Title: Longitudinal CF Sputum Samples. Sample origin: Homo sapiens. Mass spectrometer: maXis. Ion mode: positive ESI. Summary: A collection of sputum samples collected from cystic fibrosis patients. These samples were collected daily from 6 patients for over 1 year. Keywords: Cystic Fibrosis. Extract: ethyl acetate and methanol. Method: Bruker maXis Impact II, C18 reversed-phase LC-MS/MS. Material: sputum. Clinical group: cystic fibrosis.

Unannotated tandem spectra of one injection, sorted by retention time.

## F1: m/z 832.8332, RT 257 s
70.0593 <14.5>;
86.0926 <7.3>;
183.1462 <4.4>;
229.1540 <100.0>;
230.1568 <15.7>;
245.0777 <6.2>;
340.1530 <6.4>;
360.1035 <6.5>;
409.1750 <4.8>;
442.1603 <8.8>;
455.1781 <12.2>;
541.2278 <9.6>;
656.2529 <4.2>;
699.2441 <6.2>

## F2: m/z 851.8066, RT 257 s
70.0595 <9.7>;
86.0930 <13.6>;
120.0789 <13.5>;
229.1550 <100.0>;
230.1528 <11.4>;
237.1221 <14.1>;
244.1299 <8.8>;
265.1140 <13.7>;
639.2134 <14.1>;
639.7274 <8.7>;
803.3177 <8.4>;
805.8272 <17.1>;
806.3285 <12.6>;
808.0041 <17.3>

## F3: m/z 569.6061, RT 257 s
74.0570 <11.9>;
84.0394 <16.6>;
86.0919 <12.0>;
101.0670 <11.7>;
110.0674 <79.9>;
120.0770 <35.1>;
136.0726 <45.5>;
207.1228 <13.9>;
235.1178 <28.3>;
237.1232 <100.0>;
238.1246 <16.3>;
265.1203 <14.4>;
400.1609 <14.1>;
497.2160 <12.6>

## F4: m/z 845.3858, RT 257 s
70.0612 <14.5>;
86.0914 <25.2>;
120.0771 <25.4>;
130.0627 <16.8>;
136.0724 <23.3>;
141.1009 <14.5>;
159.0883 <37.0>;
229.1551 <100.0>;
230.1578 <16.4>;
346.1242 <10.8>;
843.1315 <12.8>;
843.3770 <23.8>;
843.6353 <31.9>;
843.8737 <15.7>

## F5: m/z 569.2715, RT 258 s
72.0751 <10.9>;
84.0382 <19.2>;
101.0650 <16.5>;
110.0676 <88.0>;
120.0783 <34.4>;
136.0725 <50.6>;
192.1003 <12.9>;
195.0871 <10.6>;
207.1250 <13.6>;
229.1208 <11.3>;
235.1202 <33.8>;
237.1231 <100.0>;
265.1181 <18.6>;
400.1643 <13.1>

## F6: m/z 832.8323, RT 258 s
70.0600 <8.0>;
86.0906 <4.6>;
169.0933 <4.4>;
198.0867 <5.3>;
229.1537 <100.0>;
230.1566 <10.6>;
245.0764 <10.9>;
340.1502 <7.1>;
360.1020 <4.5>;
409.1708 <6.1>;
442.1629 <6.8>;
455.1794 <15.0>;
541.2255 <15.0>;
656.2510 <6.1>

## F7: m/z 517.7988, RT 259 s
84.0397 <24.4>;
84.0765 <24.5>;
86.0915 <25.9>;
90.0511 <11.9>;
102.0507 <35.7>;
120.0775 <100.0>;
121.0803 <9.6>;
129.0996 <40.6>;
173.1269 <80.3>;
177.1002 <9.6>;
201.0860 <48.1>;
201.1232 <30.2>;
228.1692 <11.5>;
499.3206 <10.3>

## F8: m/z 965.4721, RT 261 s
70.0594 <15.2>;
136.0714 <18.2>;
198.1232 <20.6>;
226.1182 <100.0>;
227.1037 <23.4>;
233.1280 <15.4>;
341.1827 <75.0>;
342.1882 <13.2>;
355.1626 <33.3>;
446.2049 <16.2>;
666.2921 <9.9>;
728.3602 <9.6>;
862.4104 <16.7>;
863.4154 <9.0>

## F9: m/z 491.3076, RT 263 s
70.0603 <25.1>;
86.0918 <100.0>;
102.0506 <42.5>;
155.0805 <37.2>;
203.1382 <27.1>;
225.1707 <56.6>;
253.1676 <42.7>;
270.1960 <19.9>;
284.1244 <56.0>;
355.2834 <31.4>;
366.2520 <25.5>;
383.2759 <49.6>;
468.3689 <80.4>;
469.3711 <36.7>

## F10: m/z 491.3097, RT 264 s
84.0403 <22.3>;
86.0919 <100.0>;
102.0512 <22.2>;
155.0792 <19.5>;
203.1375 <16.0>;
215.1376 <16.1>;
225.1704 <34.2>;
253.1641 <23.4>;
284.1247 <21.8>;
355.2816 <23.8>;
366.2525 <15.2>;
383.2783 <20.5>;
468.3672 <49.0>;
469.3709 <16.7>

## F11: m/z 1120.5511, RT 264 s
251.1004 <14.2>;
380.1459 <30.6>;
398.1695 <34.6>;
469.2412 <7.7>;
493.2283 <8.9>;
497.2344 <24.5>;
610.3194 <8.7>;
628.3300 <100.0>;
629.3291 <23.4>;
741.4177 <13.5>;
890.3846 <10.3>;
989.4571 <11.1>;
990.4585 <7.7>;
1120.5493 <18.8>

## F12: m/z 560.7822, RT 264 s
72.0750 <9.7>;
86.0916 <21.4>;
102.0506 <9.3>;
132.0986 <10.1>;
136.0728 <15.0>;
213.0868 <20.8>;
223.1066 <100.0>;
224.1082 <11.0>;
251.1040 <39.8>;
270.1103 <19.2>;
287.1365 <15.6>;
370.1728 <11.6>;
380.1442 <29.8>;
398.1658 <25.6>

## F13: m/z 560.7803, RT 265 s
70.0599 <19.3>;
72.0766 <13.5>;
86.0918 <25.4>;
136.0722 <20.1>;
213.0867 <17.4>;
223.1067 <100.0>;
224.1099 <12.8>;
251.1034 <38.1>;
270.1086 <11.3>;
287.1373 <25.2>;
288.1422 <8.1>;
370.1714 <11.1>;
380.1476 <12.3>;
398.1714 <17.7>

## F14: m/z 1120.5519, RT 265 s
251.1037 <22.7>;
287.1349 <10.9>;
380.1462 <41.2>;
398.1696 <41.5>;
493.2324 <13.0>;
497.2364 <32.1>;
610.3154 <9.9>;
628.3306 <100.0>;
629.3318 <41.0>;
630.3348 <10.1>;
741.4132 <19.6>;
890.3918 <13.2>;
989.4608 <16.3>;
1120.5499 <20.6>

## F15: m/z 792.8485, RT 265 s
70.0599 <12.1>;
86.0907 <13.6>;
216.0988 <10.0>;
229.1541 <100.0>;
230.1572 <20.1>;
245.0758 <20.0>;
263.1376 <8.8>;
312.1555 <9.3>;
340.1462 <8.7>;
360.1035 <18.9>;
455.1805 <24.7>;
460.1716 <10.2>;
584.2187 <12.5>;
699.2407 <15.3>

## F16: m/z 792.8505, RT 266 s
70.0605 <29.4>;
86.0909 <20.7>;
187.1088 <7.3>;
229.1541 <100.0>;
230.1564 <8.8>;
245.0764 <15.0>;
263.1402 <15.9>;
323.1746 <8.4>;
340.1543 <15.6>;
360.1029 <18.1>;
409.1715 <8.2>;
455.1739 <26.7>;
585.3052 <9.4>;
699.2446 <11.7>

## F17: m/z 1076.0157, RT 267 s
70.0594 <9.8>;
136.0721 <8.8>;
198.1217 <22.9>;
226.1182 <80.4>;
227.0981 <13.9>;
227.1190 <12.9>;
324.1536 <14.2>;
341.1819 <100.0>;
342.1887 <13.4>;
355.1647 <17.4>;
504.2426 <12.8>;
728.3530 <11.4>;
775.3373 <8.2>;
886.3745 <9.8>

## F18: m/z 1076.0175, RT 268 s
101.0677 <8.9>;
136.0717 <11.3>;
198.1177 <12.4>;
226.1185 <100.0>;
227.1016 <13.5>;
227.1179 <12.7>;
324.1557 <16.2>;
341.1832 <85.8>;
342.1865 <17.9>;
355.1628 <19.7>;
389.1836 <14.6>;
504.2495 <17.1>;
728.3633 <9.4>;
886.3676 <10.2>

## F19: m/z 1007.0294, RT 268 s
226.1178 <6.0>;
244.1274 <7.7>;
252.1344 <7.2>;
263.1399 <18.2>;
274.0833 <5.7>;
323.1738 <9.4>;
394.2098 <6.8>;
585.2983 <22.2>;
586.3161 <15.0>;
714.3809 <9.0>;
875.4743 <7.5>;
875.9570 <6.1>;
878.4240 <9.1>;
1007.0300 <100.0>

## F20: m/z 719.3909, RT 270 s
70.0607 <13.0>;
110.0680 <23.8>;
120.0789 <31.0>;
141.1013 <16.6>;
169.0961 <58.5>;
187.1414 <12.6>;
199.1086 <10.2>;
286.1769 <100.0>;
287.1824 <18.2>;
466.2806 <17.5>;
494.2760 <34.4>;
495.2744 <20.3>;
607.3584 <37.6>;
608.3609 <15.3>

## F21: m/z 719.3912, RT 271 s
70.0602 <29.9>;
110.0673 <24.9>;
120.0784 <20.5>;
141.1017 <13.4>;
169.0953 <41.4>;
187.1437 <22.6>;
215.1340 <11.1>;
286.1754 <100.0>;
287.1830 <11.6>;
387.2292 <9.7>;
466.2811 <24.3>;
494.2754 <40.9>;
495.2787 <14.1>;
607.3571 <32.9>

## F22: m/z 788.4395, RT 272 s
86.0918 <11.7>;
102.0495 <8.0>;
145.0949 <7.9>;
173.0904 <39.3>;
215.1374 <13.6>;
243.1333 <25.6>;
302.1347 <100.0>;
303.1360 <20.6>;
356.2187 <8.9>;
387.2238 <13.4>;
415.2179 <20.8>;
416.2250 <8.5>;
500.3146 <9.6>;
528.3036 <10.8>

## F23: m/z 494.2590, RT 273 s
70.0596 <21.8>;
86.0922 <55.8>;
110.0677 <67.2>;
136.0731 <33.7>;
155.0797 <21.5>;
166.0580 <21.7>;
197.1030 <20.4>;
207.1231 <22.5>;
208.0692 <19.1>;
225.0978 <100.0>;
226.1024 <12.6>;
235.1195 <26.0>;
372.1670 <33.8>;
373.1710 <17.0>

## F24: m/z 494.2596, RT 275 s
70.0608 <16.1>;
86.0917 <64.9>;
110.0680 <86.3>;
136.0735 <37.7>;
155.0795 <16.0>;
166.0576 <15.9>;
197.1008 <34.0>;
207.1218 <15.9>;
208.0710 <25.1>;
225.0984 <100.0>;
226.0986 <15.7>;
235.1185 <30.0>;
372.1701 <27.9>;
424.7046 <22.3>

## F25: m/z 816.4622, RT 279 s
86.0914 <35.3>;
159.0892 <26.8>;
255.1479 <17.4>;
272.1761 <100.0>;
297.1574 <33.8>;
300.1721 <26.6>;
315.1650 <42.5>;
400.2542 <19.8>;
410.2398 <17.0>;
428.2529 <23.1>;
473.2538 <17.9>;
483.2364 <23.4>;
501.2457 <24.6>;
586.3344 <22.0>

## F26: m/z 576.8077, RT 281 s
72.0757 <10.2>;
86.0928 <13.6>;
120.0774 <100.0>;
121.0823 <7.0>;
129.1001 <6.3>;
201.1244 <5.8>;
219.1488 <37.3>;
220.1468 <5.5>;
230.0790 <18.0>;
247.1446 <6.5>;
277.1175 <8.7>;
288.2024 <12.4>;
343.1617 <7.0>;
564.3110 <13.6>

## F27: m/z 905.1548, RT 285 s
86.0920 <38.7>;
130.0472 <23.0>;
147.0734 <40.8>;
159.0901 <25.0>;
173.0903 <19.7>;
201.0853 <20.6>;
217.0820 <23.4>;
234.1082 <100.0>;
238.1180 <24.2>;
256.1312 <25.8>;
315.1811 <19.9>;
430.2276 <33.5>;
468.2426 <20.8>;
701.3470 <27.0>

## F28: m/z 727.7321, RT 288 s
86.0912 <27.9>;
101.0670 <11.9>;
120.0773 <46.8>;
129.0981 <8.7>;
136.0727 <20.4>;
187.1425 <100.0>;
188.1448 <12.4>;
215.1395 <26.2>;
230.0763 <28.2>;
262.1212 <7.1>;
265.1184 <7.8>;
349.1521 <18.5>;
377.1496 <16.1>;
389.2209 <9.9>

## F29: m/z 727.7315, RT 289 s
70.0600 <14.0>;
86.0917 <52.0>;
101.0673 <17.8>;
120.0778 <47.7>;
129.1030 <16.8>;
136.0710 <14.0>;
187.1439 <100.0>;
215.1365 <28.1>;
229.1538 <13.8>;
230.0788 <28.4>;
349.1524 <18.6>;
377.1464 <18.6>;
523.3235 <11.8>;
612.4205 <10.7>

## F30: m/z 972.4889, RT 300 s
86.0921 <19.1>;
231.0629 <13.9>;
273.0747 <21.3>;
316.1675 <11.2>;
388.0987 <63.6>;
473.1851 <27.5>;
501.1834 <87.1>;
502.1825 <12.9>;
547.2885 <38.1>;
548.2933 <15.4>;
572.2192 <100.0>;
573.2231 <26.3>;
643.2553 <64.6>;
644.2627 <22.4>

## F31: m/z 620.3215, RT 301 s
70.0603 <26.9>;
84.0380 <19.9>;
86.0930 <47.9>;
110.0681 <43.4>;
120.0776 <39.9>;
136.0719 <22.4>;
207.1120 <41.3>;
235.1149 <27.3>;
266.1248 <28.0>;
393.9707 <29.7>;
455.9895 <32.2>;
477.9874 <37.1>;
540.0049 <100.0>;
558.0042 <28.7>

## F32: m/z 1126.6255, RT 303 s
237.1355 <4.5>;
356.2078 <4.4>;
1126.6246 <100.0>

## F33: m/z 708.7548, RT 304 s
84.0768 <12.0>;
86.0916 <100.0>;
87.0951 <15.8>;
129.0995 <73.9>;
186.1226 <49.3>;
201.1248 <11.8>;
227.1752 <11.8>;
228.1351 <32.1>;
229.1167 <31.6>;
299.2082 <14.2>;
313.2225 <13.9>;
342.2033 <21.9>;
404.2547 <15.7>;
625.4019 <12.2>

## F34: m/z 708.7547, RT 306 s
84.0763 <14.9>;
86.0921 <100.0>;
129.0995 <92.0>;
130.1012 <9.8>;
186.1220 <35.3>;
200.1415 <10.9>;
201.1255 <16.9>;
228.1336 <36.4>;
229.1186 <20.9>;
313.2260 <13.8>;
314.2170 <13.3>;
342.2049 <23.4>;
398.2746 <11.5>;
571.2516 <13.1>

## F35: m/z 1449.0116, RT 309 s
341.1844 <4.8>;
438.2380 <13.4>;
439.2404 <4.6>;
535.2910 <22.0>;
536.2907 <6.6>;
614.3231 <12.4>;
632.3403 <26.9>;
633.3441 <8.9>;
729.3934 <100.0>;
730.3939 <37.8>;
731.3977 <10.7>;
876.4678 <6.6>;
877.4672 <10.4>;
1200.6373 <4.8>

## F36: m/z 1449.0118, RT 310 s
264.1715 <7.4>;
420.2203 <4.4>;
438.2363 <16.2>;
535.2878 <21.1>;
536.2950 <8.4>;
614.3281 <17.6>;
615.3354 <7.6>;
632.3398 <14.9>;
633.3385 <5.0>;
729.3926 <100.0>;
730.3995 <36.6>;
731.4023 <8.8>;
876.4630 <10.2>;
877.4634 <7.2>

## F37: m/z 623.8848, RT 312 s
86.0889 <8.5>;
120.0749 <5.4>;
171.1080 <7.8>;
187.1414 <8.4>;
241.0927 <5.6>;
291.9414 <5.6>;
323.1435 <5.4>;
413.9750 <6.9>;
455.9909 <4.7>;
475.9921 <5.0>;
477.9925 <4.5>;
540.0021 <18.5>;
558.0109 <8.4>;
622.0279 <100.0>

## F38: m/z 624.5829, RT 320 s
475.9995 <4.1>;
540.0054 <17.9>;
558.0204 <5.8>;
622.0283 <100.0>;
623.0345 <13.5>

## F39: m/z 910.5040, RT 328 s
169.1324 <71.3>;
170.1356 <11.8>;
229.1547 <100.0>;
230.1570 <16.2>;
316.1270 <15.2>;
345.1579 <19.2>;
373.1509 <79.4>;
374.1559 <15.1>;
425.2755 <19.6>;
458.2421 <57.7>;
459.2479 <21.4>;
486.2343 <76.9>;
487.2409 <23.3>;
583.2916 <16.9>

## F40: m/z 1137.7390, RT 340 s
126.0517 <12.7>;
138.0514 <53.7>;
168.0635 <34.7>;
186.0766 <17.9>;
187.1432 <30.2>;
204.0844 <91.6>;
205.0851 <9.3>;
215.1380 <15.3>;
256.0845 <7.7>;
274.0916 <100.0>;
292.1032 <46.9>;
366.1417 <40.3>;
367.1409 <8.7>;
657.2483 <10.7>

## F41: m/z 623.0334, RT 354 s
123.0331 <32.6>;
209.0784 <28.6>;
291.9382 <35.2>;
323.1443 <26.4>;
331.9512 <26.4>;
333.9508 <30.4>;
393.9653 <41.0>;
415.9655 <34.8>;
455.9872 <56.8>;
475.9905 <67.4>;
477.9893 <71.8>;
540.0062 <100.0>;
558.0186 <69.6>;
623.0302 <91.6>

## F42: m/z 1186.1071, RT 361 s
159.0898 <17.8>;
185.0922 <6.6>;
213.0857 <20.6>;
237.1342 <14.7>;
284.1248 <30.6>;
286.1746 <7.2>;
302.1375 <8.0>;
350.2190 <6.8>;
383.1968 <6.3>;
385.1703 <6.4>;
401.2032 <100.0>;
402.2101 <16.5>;
484.2414 <11.0>;
502.2457 <10.2>

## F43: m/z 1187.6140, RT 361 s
70.0592 <6.4>;
159.0883 <8.1>;
213.0857 <22.9>;
237.1313 <7.8>;
256.1286 <5.6>;
284.1277 <20.7>;
286.1755 <15.1>;
350.2200 <9.4>;
383.1952 <9.1>;
385.1685 <5.8>;
401.2038 <100.0>;
402.2057 <18.4>;
502.2509 <17.8>;
589.2828 <8.9>

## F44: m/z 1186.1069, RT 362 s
86.0930 <7.3>;
159.0886 <9.9>;
173.0881 <6.7>;
185.0909 <7.6>;
186.1227 <6.3>;
213.0852 <28.7>;
237.1318 <7.4>;
284.1230 <23.5>;
350.2183 <7.3>;
383.1971 <10.4>;
401.2033 <100.0>;
402.2066 <13.1>;
472.2545 <6.0>;
502.2523 <21.8>

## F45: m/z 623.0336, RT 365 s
331.9532 <19.9>;
351.1610 <18.7>;
393.9810 <22.6>;
476.0054 <17.4>;
477.9854 <41.9>;
540.0082 <100.0>;
558.0167 <32.4>;
623.0259 <56.2>

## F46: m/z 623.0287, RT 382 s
323.1507 <27.1>;
455.9936 <29.4>;
475.9934 <29.4>;
477.9910 <81.9>;
540.0110 <100.0>;
558.0151 <47.0>

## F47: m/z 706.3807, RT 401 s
86.0937 <17.6>;
110.0670 <15.3>;
120.0770 <8.9>;
123.0384 <21.4>;
136.0734 <8.0>;
137.0548 <11.1>;
139.0045 <7.4>;
181.0826 <8.7>;
184.0722 <100.0>;
185.0765 <7.8>;
195.0990 <8.2>;
197.0773 <9.3>;
237.1088 <11.7>;
255.1177 <8.2>

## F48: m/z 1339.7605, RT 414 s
229.1545 <100.0>;
230.1582 <11.3>;
342.2383 <8.8>;
357.1795 <5.1>;
366.1411 <5.7>;
456.2798 <6.7>;
470.2632 <8.5>;
583.3547 <5.4>;
585.3247 <10.3>;
640.3655 <10.8>;
698.4066 <8.4>;
868.5089 <9.6>;
898.4950 <10.0>;
1225.6731 <5.1>

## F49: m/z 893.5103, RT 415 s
86.0909 <47.6>;
110.0680 <11.4>;
171.1114 <9.1>;
200.1408 <8.5>;
229.1537 <100.0>;
230.1561 <11.1>;
240.1339 <8.3>;
243.1332 <9.8>;
259.1105 <9.1>;
284.1958 <10.1>;
315.1693 <13.6>;
357.1753 <15.2>;
640.3684 <9.9>;
785.4020 <8.2>

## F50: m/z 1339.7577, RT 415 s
229.1535 <100.0>;
230.1520 <15.5>;
342.2389 <10.5>;
357.1738 <15.4>;
470.2703 <12.0>;
585.3220 <6.2>;
698.4066 <6.6>;
785.4076 <7.3>;
868.5120 <7.0>;
881.4899 <6.1>;
899.5090 <7.9>;
981.5933 <6.5>;
982.5824 <5.6>;
1225.1927 <5.5>

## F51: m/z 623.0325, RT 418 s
123.0364 <53.1>;
237.1088 <54.2>;
265.1048 <37.0>;
309.1388 <33.2>;
351.1797 <36.5>;
475.9933 <34.8>;
477.9971 <62.5>;
539.9990 <100.0>;
558.0212 <44.2>;
623.0284 <70.2>

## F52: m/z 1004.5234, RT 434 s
84.0390 <20.1>;
101.0671 <62.4>;
120.0769 <18.8>;
136.0741 <52.6>;
187.1445 <100.0>;
215.1371 <26.3>;
232.1684 <17.7>;
267.1188 <16.6>;
283.1294 <30.7>;
284.1293 <21.5>;
295.1152 <12.3>;
343.1983 <26.0>;
419.1935 <14.6>;
447.1902 <28.7>

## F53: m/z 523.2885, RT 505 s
88.0354 <7.3>;
98.9805 <6.1>;
106.0463 <9.9>;
123.0357 <5.5>;
155.0106 <16.8>;
165.0490 <5.9>;
173.0221 <7.7>;
184.0726 <37.7>;
265.1024 <5.6>;
285.2794 <7.8>;
293.1673 <5.9>;
341.3064 <100.0>;
342.3078 <18.2>;
354.3030 <13.0>

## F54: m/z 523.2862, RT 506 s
88.0340 <12.5>;
95.0806 <4.7>;
98.9791 <13.7>;
123.0383 <5.2>;
155.0072 <15.1>;
173.0180 <9.9>;
184.0725 <8.1>;
267.2716 <4.9>;
341.3057 <100.0>;
342.3100 <12.2>;
354.3000 <12.1>;
465.2386 <5.8>

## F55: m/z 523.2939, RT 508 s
86.0951 <4.9>;
88.0338 <5.8>;
95.0802 <4.7>;
98.9799 <14.6>;
104.1028 <13.7>;
155.0079 <19.2>;
173.0195 <18.0>;
184.0712 <61.3>;
258.1120 <4.2>;
267.2711 <5.1>;
341.3063 <100.0>;
342.3092 <16.6>;
354.3037 <13.6>

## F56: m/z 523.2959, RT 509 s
86.0920 <4.7>;
104.1026 <29.9>;
124.9969 <6.7>;
184.0720 <100.0>;
185.0736 <5.4>;
341.3065 <16.5>

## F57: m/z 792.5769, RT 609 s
123.0393 <4.1>;
184.0722 <100.0>;
341.3059 <5.7>;
352.2859 <4.8>;
605.5512 <33.0>;
606.5557 <26.2>;
607.5554 <4.5>

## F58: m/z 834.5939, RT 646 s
123.0380 <9.8>;
184.0721 <74.2>;
224.2345 <8.0>;
236.2372 <100.0>;
237.2418 <16.1>;
252.2687 <9.4>;
254.2469 <17.2>;
255.2507 <6.8>;
264.2684 <85.1>;
265.2740 <11.6>;
282.2797 <15.0>;
474.4673 <10.3>;
492.4807 <43.8>;
493.4827 <10.6>

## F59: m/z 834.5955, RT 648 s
123.0392 <13.2>;
137.0539 <6.4>;
146.9783 <6.6>;
183.0612 <8.8>;
184.0711 <100.0>;
185.0751 <12.6>;
197.0789 <7.5>;
236.2377 <23.1>;
255.1197 <6.0>;
264.2692 <16.6>;
293.1767 <7.0>;
295.1513 <6.5>;
361.2755 <5.6>;
492.4782 <8.9>

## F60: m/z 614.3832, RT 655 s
123.0381 <10.4>;
126.0516 <13.8>;
138.0526 <63.2>;
139.0559 <5.6>;
144.0620 <12.9>;
168.0619 <17.2>;
186.0753 <10.3>;
197.0764 <5.6>;
204.0863 <9.0>;
252.2710 <12.0>;
264.2684 <100.0>;
265.2726 <20.2>;
282.2808 <10.3>;
520.5099 <10.8>
